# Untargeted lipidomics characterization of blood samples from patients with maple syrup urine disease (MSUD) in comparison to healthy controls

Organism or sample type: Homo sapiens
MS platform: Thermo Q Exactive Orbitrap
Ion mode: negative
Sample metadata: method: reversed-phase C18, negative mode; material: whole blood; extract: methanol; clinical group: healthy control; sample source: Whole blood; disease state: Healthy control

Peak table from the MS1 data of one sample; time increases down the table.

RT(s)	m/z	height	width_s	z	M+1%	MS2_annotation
44	201.0248	1.0e6	137	1	3
60	223.0281	3.4e5	8	1	4
67	234.9756	3.9e5	118	-	-
68	235.9735	4.6e5	113	-	-
83	474.2217	3.2e5	4	1	17
87	295.2279	9.6e5	5	1	20
88	265.1479	2.0e6	3	1	12
88	445.1999	7.3e5	4	1	23
89	319.2280	3.3e5	4	1	23
89	293.2125	3.1e5	9	-	-
91	297.1530	1.3e6	5	1	18
91	494.2892	3.1e5	4	1	27
92	473.2183	1.7e6	7	1	28
95	319.2280	4.2e5	4	1	20
97	199.1697	2.2e6	3	1	13
98	309.1744	6.1e5	3	1	16
100	279.1636	3.5e5	3	1	15
100	295.2279	1.4e6	5	1	20
101	297.2435	4.8e6	4	1	21
101	478.2941	2.8e5	4	1	22
102	311.1688	5.3e6	4	1	18
103	353.2005	3.8e5	3	1	18
103	674.1836	1.8e6	13	1	43
105	632.1731	1.1e6	10	1	41
105	674.2192	5.8e5	11	1	45
108	378.2417	2.7e6	4	1	20
109	271.2280	6.2e5	3	1	17	C16H31O3-
109	323.1899	3.0e5	3	1	19
109	526.3151	1.1e6	3	1	29
109	269.2123	3.2e5	3	1	16
110	293.1794	1.5e6	3	1	15
111	299.2592	3.9e5	9	1	21
112	424.2472	2.7e5	3	1	21
112	325.1843	7.4e6	5	1	20	C18H29O3S-
114	452.2785	6.2e5	3	1	21
114	571.2890	6.0e5	3	1	30	LPI 16:0, C25H49O12P [M-H]-
114	496.2683	5.7e5	3	1	23
114	380.2573	1.2e6	4	1	21
115	552.3309	7.3e5	4	1	29
116	638.3315	6.5e5	3	1	31
117	379.2530	3.8e5	3	-	-
117	450.2628	2.7e5	3	1	23
117	337.2057	6.9e5	3	1	18
119	409.2362	9.5e5	3	1	20
119	307.1949	6.7e5	3	1	14
119	626.3466	3.5e5	3	1	34
120	540.3308	7.2e5	3	1	25
120	358.2423	2.7e5	6	1	22
120	602.3466	2.9e6	3	1	32
120	522.2837	1.2e6	5	1	27
121	339.1999	6.6e6	4	1	21
121	381.2317	5.2e5	3	1	22
121	589.2848	2.9e5	11	2	60
122	578.3465	9.0e6	3	1	31
122	504.3094	4.1e5	3	1	32	C25H47NO7P-
122	666.3629	2.8e5	2	1	37
122	425.2580	3.1e5	3	1	24
123	500.2784	8.9e6	3	1	27
123	581.2874	1.1e6	4	2	64
123	417.2107	2.7e5	6	1	29
124	476.2783	2.8e6	3	1	26	LPE 18:2, C23H44NO7P [M-H]-
124	664.4199	5.8e5	3	1	41
125	301.2173	1.3e6	3	1	20
125	458.3489	5.6e5	3	1	26
126	227.2012	5.7e6	4	1	15
126	351.2211	4.9e5	3	1	19
126	1093.6135	1.6e6	3	1	61
127	526.2933	1.0e6	3	1	31
127	450.2628	3.2e5	3	-	-
127	321.2105	3.2e5	2	-	-
128	277.2172	2.1e6	5	1	20
128	604.3621	9.2e5	3	1	34
128	297.2434	5.6e5	3	1	19
128	299.2591	8.1e5	3	1	15
128	395.2470	4.3e5	3	-	-
129	554.3461	7.4e7	3	1	29
129	480.3091	3.7e6	3	1	26
129	1049.6787	3.1e6	3	1	60
129	540.3307	1.3e6	3	1	27
129	636.3496	8.0e5	3	1	29
130	524.2992	3.6e7	3	1	27
130	599.3202	2.7e6	3	1	30	LPI 18:0, C27H53O12P [M-H]-
130	1019.6319	1.4e6	3	1	55
130	484.3642	7.1e5	4	1	27
130	684.4095	4.4e5	2	1	47
130	502.2941	4.0e5	3	1	32	LPE 20:3, C25H46NO7P [M-H]-
130	546.2815	3.7e5	4	1	31
130	439.2732	3.0e5	3	-	-
130	437.2670	2.9e5	4	-	-
131	654.3625	1.6e6	2	1	32
131	947.6106	5.1e5	3	1	42
131	640.3468	4.4e5	4	1	31	C29H55NO12P-
131	608.3204	3.7e5	3	1	26
131	977.5847	2.8e5	3	-	-
132	452.2783	1.9e7	3	1	24
132	622.3362	1.5e6	4	1	32
132	253.2171	4.0e6	5	1	18
132	327.2330	2.1e6	3	1	26
132	467.3741	4.6e5	4	1	31
133	580.3620	9.5e6	3	1	30
133	682.3943	4.4e5	3	1	39
133	520.3854	4.2e5	3	1	36
133	506.3246	3.6e5	3	1	30
134	537.4160	4.4e5	6	1	31
134	550.3150	4.1e5	4	1	32
135	478.2938	1.3e7	3	1	26	LPE 18:1, C23H46NO7P [M-H]-
135	437.2673	7.7e5	3	1	24
135	581.2873	6.5e5	4	2	64
135	407.3166	3.7e5	4	-	-
136	540.3671	2.7e6	3	1	28
136	650.3676	1.7e6	3	1	36
136	538.3513	9.9e5	3	1	27
136	386.2735	6.9e5	6	1	23
136	443.2947	3.5e5	4	1	29
136	303.2328	2.6e7	3	1	22
136	241.2170	3.2e6	4	1	17
136	528.3094	3.1e6	3	1	30	LPE 22:4, C27H48NO7P [M-H]-
137	568.3619	1.3e6	5	1	28
137	1121.6456	6.0e5	3	1	68
138	740.4725	5.4e5	3	1	38
138	279.2328	3.3e7	3	1	20
138	436.2832	1.0e7	3	1	24
138	438.2996	2.0e6	3	1	23
138	678.3990	6.4e5	4	1	40
138	223.0279	5.2e5	4	-	-
138	578.3464	4.2e5	5	1	39
138	445.3323	3.8e5	8	1	30
138	239.0593	3.6e5	4	-	-
138	361.2361	3.5e5	3	1	25
139	566.3827	1.2e6	3	1	28
139	466.2938	4.1e5	5	1	20
140	690.3990	3.6e5	4	1	38
140	539.4318	4.8e5	5	1	38
140	898.5088	4.5e5	12	-	-
140	341.2697	2.9e5	4	1	20
141	462.2992	2.5e6	4	1	24
141	329.2487	2.2e6	3	1	25
141	900.5242	6.7e5	14	1	51
141	464.3154	5.2e5	4	1	28
141	486.3801	5.0e5	3	1	29
142	267.2329	8.2e5	4	1	18
142	708.4460	3.6e5	3	1	36
142	606.3780	3.1e5	5	1	34
143	594.3415	1.2e6	2	1	33
143	561.3797	4.4e5	3	-	-
144	305.1973	4.8e5	16	-	-
144	562.3516	3.9e5	3	1	36
144	582.3776	4.0e7	3	1	31	LPC 18:0, C26H54NO7P [M+CH3COO]-
144	305.2485	2.5e6	3	1	24
144	508.3405	1.7e6	3	1	28	C25H51NO7P-
144	890.5037	1.0e6	9	1	46
144	1105.7411	1.0e6	3	-	-
144	568.3620	7.2e5	3	1	27
144	664.3810	4.4e5	3	1	29
145	255.2326	2.8e8	3	1	17
145	511.4729	5.3e6	3	1	34
145	778.5968	3.3e6	3	1	41
145	533.4549	1.0e6	3	-	-
145	270.1702	7.9e5	3	-	-
145	826.4881	3.4e5	18	-	-
145	561.4366	2.6e5	4	1	44
146	874.5087	6.4e6	5	1	55	C44H77NO14P-
146	337.2361	2.2e6	3	1	19
146	585.5283	1.2e6	4	1	36
146	949.5294	6.6e5	6	1	50
146	450.2991	3.8e5	5	1	26
146	271.2865	3.6e5	4	-	-
146	315.2538	2.9e5	3	-	-
146	610.3724	2.7e5	3	-	-
147	480.3095	1.3e7	3	1	26
147	818.4830	3.8e5	7	1	51
147	608.3936	3.0e5	4	-	-
147	865.5084	3.0e5	5	-	-
147	590.3827	2.8e5	4	-	-
147	902.5398	1.4e6	6	1	52
147	548.4168	6.8e5	3	1	31
147	578.3464	4.3e5	5	1	37
147	882.5136	4.3e5	13	1	51
148	904.5551	9.5e5	7	1	47
148	698.2868	4.0e5	3	1	39
148	844.4978	3.0e5	11	1	44
149	695.3120	6.9e6	3	1	38
149	872.4931	9.2e5	10	1	46	C44H75NO14P-
149	593.4788	8.3e5	8	1	40
149	864.5609	6.7e5	9	1	46
149	917.5479	6.6e5	2	-	-
149	800.4722	3.3e5	14	1	43
149	506.3250	3.0e5	3	1	31
150	281.2484	7.2e7	3	1	19
150	141.0156	7.3e5	36	-	-
150	363.2518	7.2e5	3	1	23
150	563.5044	6.7e5	2	1	50	C36H67O4-
150	611.5448	6.6e5	3	1	40
150	205.6373	3.1e5	3	-	-
150	331.2643	5.1e6	3	1	25
150	858.5137	5.1e6	8	1	48
150	568.3984	9.3e5	3	1	33
150	933.5348	4.8e5	7	1	46
150	591.3899	3.6e5	4	1	41
151	465.3042	1.1e7	3	1	31
151	802.4878	1.5e6	7	1	47	C41H73NO12P-
151	703.4559	1.4e6	5	1	43
151	389.2910	7.2e5	4	1	17
151	622.3726	5.8e5	3	1	33	PS 24:0, C30H58NO10P [M-H]-
151	606.3780	4.6e5	4	1	44
152	856.4982	1.3e6	13	1	47
152	223.0279	4.3e5	4	-	-
152	239.0593	3.2e5	4	-	-
153	828.5035	1.2e6	13	1	52
153	884.5292	8.2e5	11	1	49
153	562.3513	5.0e5	3	1	30
153	493.3535	3.1e5	3	1	34
153	573.4525	2.9e5	6	1	42
153	847.5540	2.9e5	5	-	-
153	464.3145	1.1e7	3	-	-
153	466.3309	1.5e6	3	1	25
153	888.5604	1.3e6	9	1	49
153	886.5451	1.1e6	10	-	-
153	890.5759	9.9e5	7	1	50
153	729.4720	2.9e5	6	-	-
154	269.2485	5.5e6	4	1	18
154	307.2643	1.0e6	3	1	20
154	479.3201	6.9e5	3	1	32
155	840.5029	5.8e5	12	1	45
155	786.4930	2.1e6	11	1	43
155	595.4945	1.5e6	6	1	41	C36H67O6-
155	369.3010	5.9e5	4	1	23
155	477.3585	5.0e5	3	1	35
155	361.2961	3.6e5	7	1	22
156	818.5192	1.8e6	4	1	47	C42H77NO12P-
156	590.3829	8.8e5	4	1	33
156	887.5487	5.3e5	9	-	-
157	415.3217	5.1e5	4	1	29
157	868.5341	5.2e5	9	1	54
157	784.4775	4.1e5	13	1	43
157	866.5190	3.8e5	8	1	53
157	846.5131	2.8e5	18	-	-
157	295.2641	2.7e5	4	1	21
157	610.4090	2.6e5	4	-	-
158	493.3359	7.8e5	3	1	31
158	932.5869	6.0e5	6	1	50
158	810.4931	3.9e5	17	-	-
158	816.5028	3.5e5	5	1	60
158	892.5902	3.2e5	10	1	50
158	375.2936	2.6e5	9	-	-
159	842.5187	4.2e6	7	1	49	C44H77NO12P-
159	383.3166	5.0e5	5	1	28
159	618.4141	3.9e5	4	1	37
159	917.5401	3.1e5	7	1	49
159	550.3513	3.0e5	4	1	26
159	834.5503	3.0e5	9	1	51
160	475.3428	3.5e5	3	-	-
160	848.5658	1.3e7	5	1	49
160	1072.8155	1.0e6	3	1	62
160	731.4876	6.3e5	5	1	55
160	687.4608	4.3e5	4	1	43
160	479.3742	4.0e5	3	1	37
160	768.4824	3.4e5	11	1	42
161	283.2640	2.2e8	3	1	20
161	567.5355	6.4e6	3	1	39
161	613.5596	2.4e6	4	1	40
161	365.2670	2.2e6	3	1	19
161	830.5190	2.0e6	8	1	46	C43H77NO12P-
161	812.5086	1.7e6	15	1	51
161	589.5175	1.1e6	3	-	-
161	201.9280	1.0e6	3	-	-
161	856.5350	3.8e5	17	1	54
161	284.2511	3.0e5	3	-	-
161	343.2850	2.6e5	4	1	28
162	746.4980	2.8e6	5	1	47	C39H73NO10P-
162	874.5813	1.8e6	7	1	50
162	858.5500	4.8e5	5	1	53
163	846.5497	1.6e6	5	1	53
163	870.5499	6.3e5	9	1	51
163	918.6070	3.1e5	8	1	64
163	772.5133	3.1e6	5	1	44	C41H75NO10P-
163	309.2799	1.1e6	4	1	22
163	872.5658	1.0e6	9	1	51
163	840.5397	8.2e5	10	1	46
163	794.4981	5.2e5	9	-	-
163	862.5812	3.1e5	9	1	56
163	838.5239	3.0e5	15	1	68
163	575.4683	2.6e5	11	-	-
164	814.5241	4.8e6	5	1	50
164	770.4981	2.1e6	7	1	45
164	796.5137	1.8e6	9	1	46
164	417.3223	8.9e5	4	1	28
164	459.3481	5.0e5	2	-	-
164	824.5452	4.6e5	13	-	-
164	680.4513	3.5e5	4	1	38
164	744.4825	3.1e5	7	1	49
164	822.5292	3.0e5	8	1	38
164	265.1478	2.8e5	5	-	-
165	842.5557	1.1e6	6	1	53
165	534.3564	3.0e5	5	1	27
165	824.5086	1.0e6	4	1	47	C44H75NO11P-
165	689.4766	3.0e5	6	1	40
166	826.5242	1.7e6	5	1	49
166	916.5921	4.5e5	9	-	-
167	397.3323	8.1e5	4	1	26
167	329.2882	5.2e5	16	1	19
167	800.5081	3.7e5	6	1	45
168	901.6654	1.4e6	4	1	57
168	297.2798	5.9e5	4	1	20
169	876.5973	5.4e6	5	1	49	C44H84NO10P [M+CH3COO]-
169	798.5292	2.2e6	15	1	49
169	832.5710	3.8e6	5	1	49
169	804.5404	7.4e5	6	1	49
169	830.5557	2.6e6	5	1	46	C44H81NO11P-
169	1141.0909	1.8e6	2	1	32
169	802.5243	6.5e5	10	1	47	C42H77NO11P-
169	607.4219	3.6e5	4	1	37
169	1144.0641	3.1e5	3	1	30
170	852.5392	2.7e5	8	1	48
171	774.5292	9.6e5	5	1	45
171	757.9156	5.8e5	2	2	77
171	856.5709	5.8e5	6	1	56
171	557.4574	5.0e5	5	1	41
171	854.5550	4.0e5	4	1	51
171	483.3844	3.1e5	4	1	32
171	705.5193	9.4e5	3	1	39
171	826.5607	4.8e5	10	1	46
171	899.6500	4.7e5	3	1	53
172	389.3094	5.1e6	16	1	25
172	1151.7060	8.2e5	3	1	68
172	794.5085	7.2e5	3	1	45
172	728.4877	4.9e5	6	1	48
172	900.5973	4.3e5	8	1	49
172	411.3481	3.0e5	5	1	31
172	902.6116	2.6e5	8	1	45
172	482.2546	6.9e5	5	2	56
172	375.2937	3.4e5	14	-	-
172	461.3640	3.0e5	3	-	-
173	754.5032	1.0e6	10	1	44
173	756.5186	9.1e5	11	1	42
173	731.5353	7.1e5	4	-	-
173	824.5083	4.5e5	4	1	50
174	311.2957	3.5e6	4	1	21
174	834.5860	2.0e6	6	1	49	C42H82NO9P [M+CH3COO]-
174	679.3173	7.4e5	3	1	38
174	780.5188	5.6e5	16	1	46
174	778.5126	4.9e5	2	1	42
175	396.3483	1.0e6	3	1	24
175	158.9744	8.4e5	53	-	-
175	337.3114	4.1e5	4	1	26
175	807.5033	2.7e5	3	-	-
176	459.3271	2.8e6	6	1	36
176	719.5351	5.3e5	3	1	40
177	857.5190	2.6e6	3	1	47
177	833.5190	2.0e6	3	-	-	C43H79O13P [M-H]-
177	732.5174	1.4e6	5	1	45
177	782.4984	6.3e5	4	1	46
177	777.5769	5.2e5	3	1	45
177	860.6019	1.4e6	6	1	50	C44H84NO9P [M+CH3COO]-
177	730.5034	1.3e6	7	1	43	C39H73NO9P-
177	580.3394	8.2e5	2	1	32
177	425.3639	6.2e5	4	1	26
177	759.5371	3.2e5	12	1	28
178	883.5347	1.4e6	4	1	51	PI 38:5, C47H81O13P [M-H]-
178	775.5614	3.7e5	4	1	39
179	808.5140	3.1e6	4	1	53	C44H76NO10P [M-H]-
179	784.5131	5.0e5	4	1	50
179	461.3638	4.5e5	3	1	33
180	733.5506	1.7e7	3	1	45
180	782.5342	1.3e6	9	1	49
180	858.5867	1.0e6	7	1	50
180	659.5122	8.8e5	4	1	41
180	736.6097	4.3e5	5	1	49
180	739.5845	4.0e5	4	1	48
180	815.5544	3.7e5	3	-	-
180	719.5348	3.6e5	3	1	49
180	810.5656	3.1e5	3	1	54
180	871.5344	2.7e5	3	1	54
180	736.5157	5.8e5	4	-	-
180	883.6543	3.9e5	5	1	61
180	439.3792	3.5e5	5	1	35
180	892.6015	3.2e5	2	-	-
181	564.3440	1.6e7	4	1	38
181	759.5659	1.1e7	3	1	45
181	671.4659	3.6e6	4	1	41	PA 34:2, C37H69O8P [M-H]-
181	760.5148	2.4e6	4	1	43
181	887.6849	1.3e6	4	1	52
181	845.5068	1.1e6	3	1	51
181	695.4657	9.2e5	4	1	42
181	685.5273	5.0e5	3	1	41
181	346.1771	4.6e5	3	-	-
181	519.3478	4.2e5	5	1	42
181	862.6145	4.1e5	8	1	50
181	909.5495	3.3e5	4	1	55
181	745.5513	2.7e5	4	1	32
181	818.4874	2.7e5	3	-	-
183	885.5497	3.6e7	4	1	52
183	834.5290	7.7e6	4	1	71
183	861.5498	4.0e6	3	1	48	PI 36:2, C45H83O13P [M-H]-
183	744.5185	4.4e5	4	1	36
183	1225.7411	4.3e5	4	1	59
183	1285.7627	3.9e5	4	1	76
184	810.5291	6.5e7	4	1	51
184	786.5291	9.6e6	4	1	47	PS 36:2, C42H78NO10P [M-H]-
184	697.4815	9.3e5	4	1	42
